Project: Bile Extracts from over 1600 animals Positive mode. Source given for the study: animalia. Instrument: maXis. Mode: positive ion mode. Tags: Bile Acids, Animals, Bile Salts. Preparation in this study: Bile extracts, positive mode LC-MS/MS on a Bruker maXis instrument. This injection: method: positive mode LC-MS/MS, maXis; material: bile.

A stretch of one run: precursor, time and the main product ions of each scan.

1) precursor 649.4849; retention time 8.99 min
#m/z,abundance
649.4943,100
647.4865,57
646.4963,16
335.2155,9
393.2296,6
211.0938,6
337.2342,5
647.3464,4
365.2384,4
313.2674,4
336.2171,3
209.1122,3
461.3497,3
363.2404,3

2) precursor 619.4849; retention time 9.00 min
#m/z,abundance
619.4851,100
617.4749,94
539.9987,24
363.2434,23
477.9850,22
558.0092,14
616.4542,12
364.2520,10
475.9925,10
393.9769,9
413.9806,8
223.0943,7
251.1264,7
237.1458,7

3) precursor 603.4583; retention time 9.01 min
#m/z,abundance
603.4590,100
601.4743,26
307.1551,6
291.2020,6
291.1801,6
289.1778,6
347.2148,5
293.2110,4
319.2164,3
533.4516,3
601.5668,3
503.3980,3
543.4330,3
197.0421,3

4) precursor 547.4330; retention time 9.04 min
#m/z,abundance
547.4354,100
545.4518,34
545.5762,8
545.5393,7
278.1588,5
507.3613,4
544.5629,4
544.4429,4
305.2059,4
324.3092,3
179.0707,3
319.2173,3
223.1279,3
391.3070,3

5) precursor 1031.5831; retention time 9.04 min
#m/z,abundance
1031.5862,100
1029.6882,11
1029.7830,9
1027.7441,6
1028.7446,6
522.5947,5
1028.6968,4
1029.5861,4
226.9586,3
607.4903,3
1027.6345,3
893.6224,3
1028.6348,2
533.4075,2

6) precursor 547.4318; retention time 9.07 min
#m/z,abundance
547.4327,100
545.4579,35
544.5411,5
545.5718,5
279.1508,4
475.3529,4
298.3444,4
278.1398,3
251.1253,3
544.4781,3
417.3051,3
221.1134,3
251.1664,3
445.3666,3

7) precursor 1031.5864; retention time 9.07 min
#m/z,abundance
1031.5913,100
1029.7310,15
533.4171,5
1028.7372,5
1027.7213,4
519.3973,4
226.9515,4
216.9238,4
522.5915,3
381.2523,3
158.9661,3
961.7556,3
521.4135,2
533.3641,2

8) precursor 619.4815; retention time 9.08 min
#m/z,abundance
617.4780,100
540.0098,31
363.2473,28
558.0098,11
477.9866,11
223.1305,10
364.2479,9
393.9649,7
347.2552,7
363.1809,6
616.4919,6
249.1458,6
617.2452,6
307.1867,5

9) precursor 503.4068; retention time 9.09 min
#m/z,abundance
503.4062,100
501.4234,13
501.3983,12
250.2482,7
184.8872,5
433.3698,4
500.3405,4
472.4600,4
470.3897,3
472.3885,3
465.3791,3
139.0768,3
252.2723,3
137.1339,3

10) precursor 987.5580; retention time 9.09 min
#m/z,abundance
987.5565,100
985.7119,12
226.9527,7
984.7119,5
985.6038,3
983.6939,3
503.4121,2
522.5898,2
467.3765,2
689.4811,2
277.2201,2
589.4833,2
468.3671,2
508.5846,2

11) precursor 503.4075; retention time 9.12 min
#m/z,abundance
503.4070,100
501.3833,21
501.4290,15
469.3557,11
470.3704,10
433.3578,6
370.3140,5
440.3400,5
501.5247,5
389.3191,5
412.3685,5
149.0993,5
472.3633,5
455.3361,4

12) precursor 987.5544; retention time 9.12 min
#m/z,abundance
987.5593,100
985.7340,16
984.7106,8
983.7223,5
226.9512,5
467.3750,3
353.2026,2
628.4769,2
405.3387,2
985.3778,2
533.3804,2
547.3881,2
507.3904,2
904.7188,2

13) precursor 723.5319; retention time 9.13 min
#m/z,abundance
723.5352,100
721.5450,90
691.5154,34
720.5424,15
692.5140,11
239.1229,7
656.4904,7
467.2863,6
691.4271,6
705.5275,6
719.5245,6
563.4235,6
409.2935,6
499.2433,5

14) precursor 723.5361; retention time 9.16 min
#m/z,abundance
721.5511,100
723.5310,69
691.5129,23
659.5273,14
720.5449,11
409.2843,9
692.5054,8
705.5122,4
411.2708,4
465.3232,4
657.5059,4
561.4117,4
239.1227,4
499.2508,4

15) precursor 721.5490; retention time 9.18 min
#m/z,abundance
721.5554,100
719.5330,40
409.2845,15
465.3149,11
718.5270,10
691.5082,9
691.4615,9
692.5112,4
660.5385,4
237.1481,4
467.2842,4
411.2909,4
239.1279,4
381.2496,3

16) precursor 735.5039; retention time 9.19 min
#m/z,abundance
735.5024,100
733.5316,44
533.3818,19
479.2645,15
481.2715,13
732.5275,13
519.3713,12
731.5500,11
534.3792,10
239.1228,9
664.5200,8
535.3945,8
731.5034,8
225.1069,7

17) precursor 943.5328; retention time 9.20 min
#m/z,abundance
943.5357,100
941.7057,12
941.6569,9
941.5856,5
939.6371,5
939.7002,5
940.6989,4
226.9519,4
940.6041,3
335.1974,3
939.5648,2
877.6375,2
631.4383,2
671.4894,2

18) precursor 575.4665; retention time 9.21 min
#m/z,abundance
575.4592,100
573.4477,71
319.2237,36
320.2253,13
109.1049,13
95.0911,12
572.4697,12
503.4215,11
347.2596,10
308.2643,8
251.1263,7
105.0780,7
151.0781,7
573.5572,7

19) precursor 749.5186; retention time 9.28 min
#m/z,abundance
749.5170,100
747.5693,35
533.3746,24
493.2757,17
239.1266,10
746.5647,6
534.3832,6
717.5243,6
494.2836,5
747.4388,4
745.5536,4
493.3299,3
217.1418,3
547.3873,3

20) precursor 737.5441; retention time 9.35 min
#m/z,abundance
737.5493,100
735.5367,44
705.5259,17
393.2537,17
734.5513,16
361.2306,14
706.5413,13
237.1441,11
733.5297,9
139.0389,8
158.9649,6
734.4772,6
181.0695,6
225.1117,6

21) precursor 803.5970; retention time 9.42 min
#m/z,abundance
803.5998,100
801.5731,21
211.0945,11
615.4955,10
505.3478,10
547.3513,9
785.5839,8
800.5925,6
226.9542,5
616.4901,4
799.5583,4
506.3459,4
227.1283,3
321.2231,3

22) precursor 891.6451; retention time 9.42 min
#m/z,abundance
891.6566,100
889.6369,30
381.2600,10
825.5900,8
635.4074,7
675.5243,7
888.6511,7
825.5428,6
826.5868,5
887.6405,5
675.4763,5
636.4109,5
226.9553,5
888.5528,4

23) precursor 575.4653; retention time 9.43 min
#m/z,abundance
575.4612,100
573.4807,38
573.4136,17
352.3452,6
333.2320,5
572.4432,5
254.2774,4
307.1921,4
319.2223,4
378.3247,4
535.4550,4
572.5214,4
306.1911,4
293.2113,4

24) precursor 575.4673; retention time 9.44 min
#m/z,abundance
575.4628,100
573.4841,48
347.2528,24
352.3576,18
572.4665,8
572.5195,7
336.2410,6
353.3715,5
307.1944,5
452.4131,5
573.5806,5
155.1151,4
475.3853,4
478.4276,4

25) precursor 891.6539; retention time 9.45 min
#m/z,abundance
891.6511,100
889.6406,29
635.4119,8
888.6606,8
381.2507,8
675.5286,7
820.6187,7
825.5650,7
636.4115,6
533.3728,5
633.3843,5
821.6309,5
239.1266,5
676.5135,5

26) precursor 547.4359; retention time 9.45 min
#m/z,abundance
547.4322,100
545.4458,57
544.4342,7
545.5838,7
308.2237,5
514.4176,5
254.2825,5
513.4274,5
252.1790,5
544.4754,4
177.1062,4
298.3512,4
306.2361,4
505.3862,4

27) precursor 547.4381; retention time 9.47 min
#m/z,abundance
547.4361,100
545.4581,83
544.4443,11
544.5502,10
133.0688,6
308.2333,6
296.3344,6
545.5897,5
338.2344,5
433.4188,5
254.2918,5
228.1933,5
330.2141,5
513.4465,5

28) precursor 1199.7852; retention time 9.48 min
#m/z,abundance
1199.7778,100
352.9025,8
1197.7240,8
216.9200,8
362.9375,7
921.5897,6
590.4677,5
226.9607,5
1008.6874,5
1182.8459,5

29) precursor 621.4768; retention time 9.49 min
#m/z,abundance
619.5042,100
540.0091,42
618.5113,26
477.9687,20
477.9959,20
519.4020,19
517.4056,18
153.0521,17
223.0942,17
331.9614,17
209.1147,16
558.0166,16
223.1252,15
209.0790,14

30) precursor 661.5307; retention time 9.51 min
#m/z,abundance
659.5209,100
661.5344,95
658.5250,15
321.2423,10
351.2504,8
527.4189,7
377.2558,6
251.1208,6
349.2413,6
407.2779,5
223.1336,5
209.1190,4
475.3589,4
363.2520,4

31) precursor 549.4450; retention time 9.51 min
#m/z,abundance
547.4422,100
549.4442,82
546.4625,37
251.1262,25
298.3491,20
254.2836,15
547.2990,14
519.4259,12
296.2799,11
234.1965,11
546.5194,11
447.3833,11
310.2365,10
305.2076,10

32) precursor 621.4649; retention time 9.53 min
#m/z,abundance
619.5031,100
621.4562,44
618.4945,28
539.9988,22
503.4114,21
517.4080,18
209.1114,18
253.1057,17
223.1355,17
195.0967,15
267.1197,14
321.1675,14
239.1328,13
265.1305,13

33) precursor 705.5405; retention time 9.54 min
#m/z,abundance
703.5475,100
634.5112,14
226.9501,11
702.5296,9
703.4014,9
393.2610,8
200.9559,7
365.2469,6
407.2347,6
639.4948,6
635.4970,6
267.1229,6
633.5080,5
153.0481,5

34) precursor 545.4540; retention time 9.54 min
#m/z,abundance
545.4530,100
543.4631,24
542.5588,10
543.5800,9
543.5366,9
249.1502,6
543.3071,6
135.0042,6
542.4736,5
318.3141,4
124.0923,4
166.0491,4
251.1053,4
510.4573,4

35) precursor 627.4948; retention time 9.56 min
#m/z,abundance
627.4919,100
347.2520,87
348.2587,21
625.4860,9
319.2236,8
226.2527,7
321.2433,7
226.9577,6
625.4416,5
340.3477,5
624.5356,4
321.2075,4
560.5043,4
216.9249,4

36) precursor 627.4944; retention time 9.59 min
#m/z,abundance
627.4960,100
347.2505,99
348.2579,23
319.2168,15
625.4709,10
561.4521,7
624.4764,6
311.3005,5
349.2623,5
347.1787,5
560.5045,4
561.5026,4
299.2007,4
153.0520,4

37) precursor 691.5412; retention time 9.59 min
#m/z,abundance
691.5497,100
689.5391,43
688.5653,27
407.2707,10
351.2250,9
392.3059,8
351.2491,8
226.9481,8
392.3314,7
461.3763,6
633.5191,6
503.4080,6
420.3449,6
251.1272,5

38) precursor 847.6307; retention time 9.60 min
#m/z,abundance
847.6246,100
845.6153,42
226.9493,14
778.6217,13
843.5869,7
775.6047,7
844.6039,6
347.2502,6
591.3738,6
779.5845,6
158.9648,6
844.6677,6
631.4967,5
321.1834,5

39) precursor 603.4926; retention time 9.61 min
#m/z,abundance
601.4789,100
603.4896,86
319.2209,52
347.2487,22
320.2160,9
334.2326,8
600.5128,8
601.3455,8
333.1945,7
139.0436,7
600.4729,7
348.2571,7
319.1578,6
321.2082,6

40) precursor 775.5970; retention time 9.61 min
#m/z,abundance
775.5987,100
773.5876,31
519.3627,13
477.3624,12
615.4972,9
477.3345,9
639.4932,9
475.3380,7
772.5999,7
321.2340,7
561.4099,6
639.4614,6
293.2117,6
455.3790,6

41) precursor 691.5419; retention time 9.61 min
#m/z,abundance
691.5452,100
689.5433,77
688.5430,36
351.2505,16
158.9679,15
392.3215,14
689.4490,12
265.1441,12
351.1764,11
347.2572,11
688.4763,10
517.4217,9
226.9536,9
392.2520,9

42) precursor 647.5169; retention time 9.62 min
#m/z,abundance
645.5079,100
647.5219,75
644.5085,18
363.2514,16
645.3839,12
235.1326,9
181.0881,8
406.2638,8
237.1157,8
503.4005,8
394.2808,8
417.3364,7
574.4847,7
251.1273,7

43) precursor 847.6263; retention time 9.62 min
#m/z,abundance
847.6288,100
845.6352,57
778.6108,20
844.6395,18
845.5386,17
158.9631,15
843.6030,15
779.5610,12
226.9398,11
845.7256,9
844.5328,9
844.5778,8
591.3904,8
779.6342,7

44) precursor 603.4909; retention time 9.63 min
#m/z,abundance
603.4973,100
601.4870,81
319.2241,51
347.2528,23
334.2260,17
320.2285,16
600.4781,8
601.6005,8
600.5165,8
333.2087,7
153.0542,7
195.0975,7
503.3919,7
531.4377,7

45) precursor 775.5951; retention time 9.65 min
#m/z,abundance
775.6039,100
773.5889,94
319.2161,21
200.9524,18
226.9473,17
321.2374,13
615.4981,13
477.3388,12
639.4956,12
519.3410,12
772.5547,12
772.6213,11
614.4638,10
265.1455,10

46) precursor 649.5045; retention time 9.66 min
#m/z,abundance
647.5234,100
547.4354,21
646.5214,20
195.1010,18
153.0552,12
282.3080,11
223.1308,11
253.1368,10
545.4584,10
531.4116,10
209.0818,10
421.2876,10
268.2939,9
447.3322,9

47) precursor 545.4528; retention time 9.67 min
#m/z,abundance
545.4503,100
543.4746,35
543.4069,9
542.5679,7
216.9270,7
167.0724,6
513.4119,6
543.5629,6
363.2896,5
293.2376,5
407.0498,4
171.0550,4
265.0413,4
447.4001,4

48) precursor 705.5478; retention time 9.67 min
#m/z,abundance
703.5476,100
705.5385,94
702.5365,44
226.9543,33
223.1357,19
158.9631,15
702.4343,13
209.1186,13
605.4728,12
251.1638,12
703.4086,12
634.5089,11
391.2781,11
639.5129,11

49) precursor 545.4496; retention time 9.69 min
#m/z,abundance
545.4522,100
543.4754,29
543.4014,11
542.5563,9
485.4357,4
134.9993,4
528.4842,4
176.1380,4
277.0149,4
109.0898,3
247.0622,3
487.4402,3
514.4062,3
234.2206,3

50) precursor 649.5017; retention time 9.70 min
#m/z,abundance
647.5270,100
649.5040,57
547.4280,27
646.5276,26
647.4154,22
646.4856,18
545.4443,18
209.0831,17
548.4383,14
195.1035,13
139.0401,13
209.1082,13
307.2155,12
407.2790,12

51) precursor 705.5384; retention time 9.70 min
#m/z,abundance
703.5543,100
705.5308,78
226.9528,39
702.5521,19
703.4459,19
158.9643,18
209.1150,14
363.2478,13
701.5414,12
237.1216,11
703.3953,11
181.0808,11
407.2372,10
545.4135,10

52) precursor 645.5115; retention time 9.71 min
#m/z,abundance
645.5168,100
643.5251,50
643.4887,43
642.5172,18
545.4443,13
642.5615,13
575.4601,11
195.1025,11
503.4179,11
181.0892,11
363.2497,10
531.4454,9
361.2211,8
195.0604,8

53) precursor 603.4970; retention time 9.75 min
#m/z,abundance
603.4966,100
601.5103,52
347.2559,10
503.4096,8
600.5259,6
600.4851,6
254.2870,6
600.5594,5
501.4107,5
601.3675,4
348.2497,4
319.2068,4
345.2447,4
535.4271,3

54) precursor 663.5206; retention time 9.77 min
#m/z,abundance
661.5312,100
660.5247,43
663.5165,31
660.4694,10
209.1177,9
561.4242,9
226.9509,9
559.4648,8
265.1404,8
393.2514,8
527.4345,8
517.4334,7
158.9624,7
135.1155,7

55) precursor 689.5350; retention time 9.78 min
#m/z,abundance
686.4390,100
687.4417,44
689.5267,27
687.5531,24
685.4343,13
686.5947,5
555.4290,4
251.1268,4
391.2712,3
587.4626,3
349.2560,3

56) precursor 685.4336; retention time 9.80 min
#m/z,abundance
685.4339,100

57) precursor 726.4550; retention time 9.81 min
#m/z,abundance
685.4335,100
686.4368,45
687.4406,11

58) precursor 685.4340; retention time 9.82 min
#m/z,abundance
685.4338,100
615.4927,1

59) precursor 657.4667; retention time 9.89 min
#m/z,abundance
589.4788,100
590.4824,34
655.5590,12
655.4887,11
590.4382,8
254.2878,7
557.4365,7
588.5474,7
361.2706,7
311.2657,6
587.4675,6
313.2760,6
590.3889,6
139.1048,6

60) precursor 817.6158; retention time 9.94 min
#m/z,abundance
817.6196,100
226.9525,27
815.6111,22
685.4349,22
615.4983,18
158.9651,18
153.1424,14
519.3639,13
686.4337,12
195.1036,11
616.4874,11
814.6462,9
813.5832,8
225.1086,7

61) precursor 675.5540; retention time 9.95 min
#m/z,abundance
673.5430,100
675.5551,89
200.9525,22
672.5276,22
391.2848,18
559.4722,16
223.1345,16
363.2465,15
153.0423,14
321.2369,14
270.9778,13
183.0594,12
604.4926,12
673.4053,12

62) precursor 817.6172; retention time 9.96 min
#m/z,abundance
817.6195,100
815.6013,33
815.6523,19
226.9503,15
685.4224,14
615.4805,13
158.9675,12
225.1135,11
153.1434,10
561.3824,10
519.3556,9
184.0752,9
237.1379,7
267.1059,7

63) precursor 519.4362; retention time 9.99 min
#m/z,abundance
519.4311,100
517.4528,68
240.2740,44
517.3838,38
264.2654,27
98.0881,24
236.2098,21
112.0884,20
270.3141,20
191.1339,19
251.1127,19
334.3305,19
296.2221,18
109.1039,18

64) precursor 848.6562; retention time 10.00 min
#m/z,abundance
848.6611,100
226.9560,17
158.9653,12
845.6477,11
846.6255,10
845.5815,6
645.5083,3
562.3965,3
239.2391,3
477.3425,3
589.4305,3
193.1194,3
349.2252,3
643.5253,3

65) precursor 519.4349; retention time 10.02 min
#m/z,abundance
519.4353,100
517.4608,83
504.4695,54
517.4129,42
250.2216,36
241.2708,34
247.0788,34
476.4485,34
221.1087,31
268.3014,31
516.4747,29
517.3589,29
100.0836,29
226.9380,27

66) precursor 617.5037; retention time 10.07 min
#m/z,abundance
615.5295,100
347.2563,41
348.2659,26
236.2304,13
614.5668,13
615.4186,12
359.2556,12
361.2756,11
557.4949,10
320.2617,10
216.9168,9
335.2263,9
333.2395,9
615.6589,9

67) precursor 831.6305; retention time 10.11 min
#m/z,abundance
831.6354,100
829.6164,21
533.3857,18
615.4990,17
226.9542,16
239.1326,10
575.4066,8
576.3860,7
158.9684,6
354.8853,5
827.6118,5
616.4992,5
534.3844,5
226.9229,5

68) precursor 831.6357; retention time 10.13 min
#m/z,abundance
831.6255,100
829.6380,24
226.9561,19
533.3837,17
575.3901,13
829.5712,10
239.1198,9
615.4890,5
264.2699,5
253.1058,4
576.3796,4
828.6199,4
265.1783,4
235.1194,4

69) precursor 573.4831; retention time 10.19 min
#m/z,abundance
573.4847,100
571.4949,38
125.1032,9
195.0942,7
437.1904,6
570.5948,6
179.1711,6
542.4547,6
135.0338,6
435.3025,6
476.4108,6
376.3680,6
305.2439,5
280.9760,5

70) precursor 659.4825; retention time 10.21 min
#m/z,abundance
591.4948,100
592.4945,35
657.5463,23
593.5018,10
591.3765,7
363.2865,6
656.6174,5
209.1104,5
559.4642,5
237.1125,5
405.3073,5
589.4850,5
656.5531,5
223.1256,5

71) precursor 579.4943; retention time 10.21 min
#m/z,abundance
579.4913,100
577.4727,25
577.5224,25
338.2682,24
576.5140,11
339.2816,10
109.0665,10
336.2440,10
282.3181,9
576.4725,9
149.1414,7
550.5240,7
191.1271,7
123.0805,7

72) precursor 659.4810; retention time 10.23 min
#m/z,abundance
591.4954,100
592.4999,46
657.5505,19
657.5115,16
656.6275,9
656.5806,6
301.2126,6
593.5002,6
309.1709,5
361.2422,5
405.3040,4
597.5528,4
237.1413,4
352.2403,4

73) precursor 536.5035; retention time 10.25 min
#m/z,abundance
536.4987,100
490.4560,15
491.4607,13
296.2582,13
240.2614,11
324.2869,9
268.2225,7
518.4777,7
254.2934,6
125.0945,5
534.5273,5
533.4274,5
175.1396,5
324.2671,5

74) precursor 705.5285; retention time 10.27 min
#m/z,abundance
705.5303,100
703.5576,47
183.0622,32
226.9533,28
449.2859,25
702.5862,23
477.3170,22
702.5449,19
545.4457,14
405.2604,13
523.4647,12
161.0839,12
158.9689,11
427.2988,11

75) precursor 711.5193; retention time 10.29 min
#m/z,abundance
643.5242,100
644.5351,41
645.5272,18
711.5244,13
708.5714,8
708.6176,7
709.6094,6
327.2317,6
708.5215,6
643.3578,5
707.6218,5
642.4997,4
149.0999,4
707.5825,4

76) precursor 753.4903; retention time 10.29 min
#m/z,abundance
617.5041,100
618.5162,50
619.5115,9
158.9667,7
617.4025,6
751.5811,6
750.6205,5
499.2812,5
750.5862,4
218.8951,3
681.5139,3
751.4555,3

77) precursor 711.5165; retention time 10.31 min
#m/z,abundance
643.5244,100
644.5329,49
645.5416,10
708.6176,5
327.2210,5
708.5411,5
709.6157,4
644.4048,4
709.5671,4

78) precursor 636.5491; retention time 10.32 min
#m/z,abundance
282.3133,100
226.9499,60
633.5282,28
158.9591,20
283.3135,17
634.5542,14
634.5018,13
282.2295,10
270.3244,10
111.0819,9
434.4071,9
298.3083,8
283.2807,8
294.9375,7

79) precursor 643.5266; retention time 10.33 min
#m/z,abundance
643.5256,100
641.5303,34
200.9515,16
347.2246,15
207.1052,14
640.6817,12
640.6262,11
543.4910,11
641.4302,10
361.2513,10
359.2573,10
431.2499,9
165.0906,9
191.1062,9

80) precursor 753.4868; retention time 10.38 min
#m/z,abundance
617.5072,100
618.5125,44
619.5201,12
158.9628,8
339.2542,6
751.5898,5
750.6311,5
619.4299,4
339.2890,4
617.3348,4
305.1726,3
181.0795,3
226.9635,3
190.9924,3

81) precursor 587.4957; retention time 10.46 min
#m/z,abundance
587.4960,100
585.4899,18
585.5261,13
256.9071,6
177.1302,6
226.9537,6
176.0706,6
226.9066,6
195.0371,6
277.1716,6
306.1863,6
139.0428,6
209.1189,6
111.1104,6

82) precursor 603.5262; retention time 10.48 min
#m/z,abundance
603.5281,100
601.5065,66
282.3119,27
336.2526,18
601.4139,16
504.4321,16
404.3861,11
153.0578,11
432.3900,11
163.1122,11
125.0966,10
109.0999,9
601.6424,9
255.2001,9

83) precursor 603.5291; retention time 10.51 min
#m/z,abundance
603.5230,100
601.5203,45
255.2021,19
282.3166,17
163.1138,13
255.1759,12
432.4228,12
480.4349,9
600.5044,9
321.3312,9
306.2431,8
135.1191,8
282.2649,8
503.4467,8

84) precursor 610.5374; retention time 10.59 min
#m/z,abundance
200.9525,100
386.2810,48
387.2922,26
240.2644,26
190.0715,26
135.0046,20
608.5137,17
254.2800,16
498.4140,15
130.0547,15
270.2722,14
117.0200,11
607.5223,11
386.2110,11

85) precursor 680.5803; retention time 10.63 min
#m/z,abundance
282.3137,100
200.9502,45
283.3149,19
678.5289,19
677.5601,15
368.3616,15
677.5183,14
270.9987,9
239.1215,8
139.0381,8
379.0953,8
159.1123,7
135.0020,7
254.2843,7

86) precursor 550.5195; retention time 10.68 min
#m/z,abundance
550.5167,100
282.2485,17
268.3024,12
310.2762,10
240.2656,8
533.5182,8
518.4691,7
252.2228,7
145.0910,7
209.1956,7
532.4622,7
548.6161,6
290.1625,6
522.5088,6

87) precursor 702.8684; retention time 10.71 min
#m/z,abundance
226.9517,100
158.9658,14
405.2580,11
362.9262,9
406.2683,8
227.9601,7
631.5370,6
603.4936,5
632.5468,5
209.1235,5
361.2477,5
221.1124,5
602.5498,4
588.5093,4

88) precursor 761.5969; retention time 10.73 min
#m/z,abundance
761.5912,100
505.3500,28
226.9528,26
759.6173,21
211.0928,18
216.9267,16
506.3486,13
759.5159,12
200.9494,9
158.9641,9
757.6370,8
573.4686,8
551.5076,8
352.8932,8

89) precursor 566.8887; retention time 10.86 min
#m/z,abundance
564.5338,100
226.9500,85
158.9663,74
324.2864,21
518.4939,17
240.2647,13
325.3047,10
519.4934,8
536.5291,7
294.9313,7
278.2479,6
564.4247,6
546.5412,6
326.2917,5

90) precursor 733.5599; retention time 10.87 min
#m/z,abundance
733.5608,100
477.3130,40
183.0657,30
226.9481,28
731.6161,26
455.3378,17
731.5561,13
730.5975,12
223.1280,11
158.9660,10
200.9440,8
551.4929,8
573.4689,8
210.1191,7

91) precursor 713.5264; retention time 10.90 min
#m/z,abundance
645.5364,100
646.5444,61
646.4885,20
711.6545,10
711.5714,9
647.5120,9
417.2557,8
713.5241,8
710.6078,7
226.9554,6
418.2805,5
646.3958,5
162.1430,5
489.2867,5
